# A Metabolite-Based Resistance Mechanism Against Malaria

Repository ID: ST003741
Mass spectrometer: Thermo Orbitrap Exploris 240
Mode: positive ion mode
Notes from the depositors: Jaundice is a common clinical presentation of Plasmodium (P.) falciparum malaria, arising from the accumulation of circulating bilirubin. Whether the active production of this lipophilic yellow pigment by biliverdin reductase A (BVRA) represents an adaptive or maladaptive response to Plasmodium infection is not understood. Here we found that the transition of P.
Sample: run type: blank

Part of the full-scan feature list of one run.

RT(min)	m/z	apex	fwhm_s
8.18	252.1883	1.2e4	63
8.18	254.2667	9.3e3	55
8.20	196.1540	1.0e4	26
8.20	207.1587	9.3e3	27
8.21	335.9088	1.3e4	33
8.21	456.8201	1.2e4	29
8.21	332.9157	1.1e4	12
8.21	73.0840	1.1e4	21
8.21	436.3989	9.5e3	35
8.23	193.1431	1.4e4	335
8.23	217.1907	1.2e4	22
8.25	103.1227	5.3e4	38
8.25	141.9831	3.3e4	154
8.28	306.8942	2.5e4	13
8.28	194.9747	2.3e4	46
8.28	422.3833	1.4e4	118
8.28	157.1696	1.2e4	27
8.28	98.0598	9.8e3	19
8.28	382.2794	9.7e3	14
8.29	182.0219	1.2e4	77
8.31	350.8456	1.1e4	31
8.32	162.9807	1.8e4	40
8.32	161.9831	1.1e4	10
8.32	308.2790	9.4e3	21
8.34	376.3245	1.9e4	18
8.34	112.8955	1.4e4	10
8.34	709.5134	1.3e4	30
8.34	524.3603	1.3e4	11
8.34	143.9966	1.1e4	30
8.34	196.1329	1.0e4	7
8.34	280.2630	9.7e3	5
8.35	273.1383	8.2e4	12
8.35	174.9565	7.0e4	10
8.35	177.9514	2.7e4	12
8.35	218.9779	2.4e4	10
8.35	416.3728	1.6e4	9
8.35	273.2534	1.5e4	15
8.35	233.1856	1.3e4	11
8.35	332.3435	1.3e4	29
8.35	377.3256	1.0e4	15
8.35	173.1363	1.0e4	14
8.37	175.9543	8.7e4	11
8.37	393.3385	8.1e4	41
8.37	216.9808	6.4e4	10
8.37	231.0836	2.3e4	7
8.37	176.9537	2.1e4	9
8.37	342.7085	1.9e4	6
8.37	228.9575	1.9e4	5
8.37	364.7806	1.1e4	5
8.37	287.7451	1.1e4	6
8.37	225.7923	1.1e4	4
8.37	137.1071	1.0e4	33
8.38	192.8864	4.3e4	8
8.38	187.9310	3.7e4	6
8.38	189.9280	2.8e4	6
8.38	283.7509	2.4e4	6
8.38	176.9516	2.3e4	10
8.38	341.7093	1.8e4	7
8.38	287.1462	1.7e4	14
8.38	150.1122	1.2e4	17
8.38	340.7116	1.2e4	5
8.38	383.7096	1.2e4	5
8.38	230.9545	1.2e4	6
8.38	379.7159	1.1e4	6
8.38	195.1431	1.1e4	13
8.38	628.4982	1.0e4	13
8.38	276.1953	9.9e3	6
8.40	269.7740	4.6e4	7
8.40	250.8450	4.0e4	8
8.40	267.7770	3.9e4	7
8.40	325.7356	3.6e4	7
8.40	235.9099	3.5e4	7
8.40	211.8155	2.9e4	8
8.40	312.7976	2.3e4	5
8.40	270.7726	2.3e4	7
8.40	210.8179	2.3e4	5
8.40	716.0237	2.1e4	4
8.40	718.0212	1.8e4	4
8.40	381.7130	1.8e4	7
8.40	403.6622	1.7e4	6
8.40	402.6638	1.6e4	5
8.40	715.0627	1.6e4	4
8.40	251.8440	1.5e4	4
8.40	400.6670	1.5e4	5
8.40	344.7052	1.5e4	6
8.40	443.3332	1.4e4	15
8.40	254.8391	1.4e4	6
8.40	455.6050	1.1e4	5
8.40	319.1359	1.1e4	9
8.41	69.0446	8.8e4	715
8.41	104.0704	5.6e4	741
8.41	233.9129	4.7e4	9
8.41	310.8006	4.5e4	7
8.41	326.7346	4.4e4	6
8.41	252.8420	4.0e4	8
8.41	198.8618	3.9e4	6
8.41	209.8184	3.9e4	7
8.41	268.7763	3.7e4	6
8.41	328.7313	3.6e4	7
8.41	215.9830	3.3e4	11
8.41	386.6899	3.3e4	6
8.41	384.6930	3.0e4	5
8.41	343.7065	2.8e4	6
8.41	194.8834	2.6e4	7
8.41	271.7711	2.5e4	7
8.41	266.7792	2.5e4	6
8.41	324.7377	2.4e4	5
8.41	285.7479	2.2e4	7
8.41	383.6941	2.2e4	5
8.41	401.6651	1.9e4	5
8.41	138.9062	1.8e4	5
8.41	349.1829	1.6e4	14
8.41	284.7500	1.4e4	6
8.41	178.9491	1.4e4	10
8.41	140.9033	1.4e4	5
8.41	307.8058	1.3e4	6
8.41	385.2918	1.2e4	10
8.41	213.8125	1.2e4	5
8.41	458.6253	9.9e3	4
8.43	82.9447	9.6e4	9
8.43	96.9216	6.3e4	10
8.43	327.7326	6.2e4	7
8.43	329.7296	4.2e4	6
8.43	196.8648	3.8e4	5
8.43	385.6912	3.6e4	6
8.43	308.8035	3.5e4	7
8.43	387.6882	3.3e4	6
8.43	275.1098	2.7e4	8
8.43	208.8206	2.4e4	8
8.43	443.6497	2.3e4	5
8.43	388.6864	2.1e4	5
8.43	98.9186	2.1e4	9
8.43	445.6468	2.0e4	6
8.43	345.7037	1.9e4	6
8.43	444.6484	1.8e4	5
8.43	254.8233	1.8e4	5
8.43	382.6963	1.7e4	5
8.43	331.7267	1.5e4	5
8.43	249.8472	1.5e4	5
8.43	460.6225	1.4e4	5
8.43	459.6236	1.3e4	5
8.43	399.3075	1.3e4	11
8.43	142.1224	1.1e4	29
8.43	245.1356	1.1e4	11
8.43	447.6439	1.1e4	4
8.43	441.6528	1.1e4	4
8.43	311.7988	1.1e4	5
8.43	560.5656	1.1e4	4
8.43	446.6455	1.0e4	5
8.44	259.1226	3.8e4	10
8.44	256.8204	2.6e4	6
8.44	389.6854	1.2e4	5
8.44	210.1344	1.2e4	7
8.44	330.7529	1.2e4	5
8.44	114.1275	1.2e4	24
8.44	200.8589	1.1e4	5
8.44	112.0503	1.1e4	83
8.44	71.0602	1.1e4	10
8.44	317.1931	1.0e4	7
8.46	305.1564	3.8e4	16
8.46	314.7789	3.1e4	5
8.46	316.7760	1.9e4	4
8.46	137.0456	1.7e4	228
8.46	312.7819	1.7e4	5
8.46	222.8675	1.6e4	5
8.46	332.3206	1.2e4	10
8.46	173.1070	1.1e4	142
8.47	206.8936	4.7e4	7
8.47	208.8906	3.0e4	6
8.47	287.8345	2.6e4	9
8.47	289.8316	2.2e4	5
8.47	286.8367	2.0e4	7
8.47	389.2502	1.8e4	21
8.47	288.8332	1.5e4	7
8.47	259.1512	1.3e4	15
8.47	202.9151	1.3e4	5
8.49	218.9194	9.9e4	6
8.49	215.1250	7.1e4	26
8.49	299.1823	6.4e4	10
8.49	364.8527	2.9e4	8
8.49	98.0962	2.8e4	267
8.49	344.8652	2.4e4	5
8.49	274.8809	2.1e4	4
8.49	234.8934	2.0e4	8
8.49	470.8107	1.8e4	9
8.49	355.8218	1.7e4	6
8.49	400.8268	1.7e4	5
8.49	231.1199	1.5e4	27
8.49	354.8240	1.4e4	4
8.49	167.0803	1.4e4	27
8.49	369.2969	1.3e4	15
8.49	429.3178	1.3e4	11
8.49	129.1384	1.1e4	64
8.49	422.8113	1.1e4	5
8.49	289.1617	1.0e4	14
8.49	73.0840	9.6e3	5
8.50	352.8970	9.2e4	5
8.50	209.1700	7.9e4	5
8.50	297.8634	6.0e4	10
8.50	250.1773	5.7e4	8
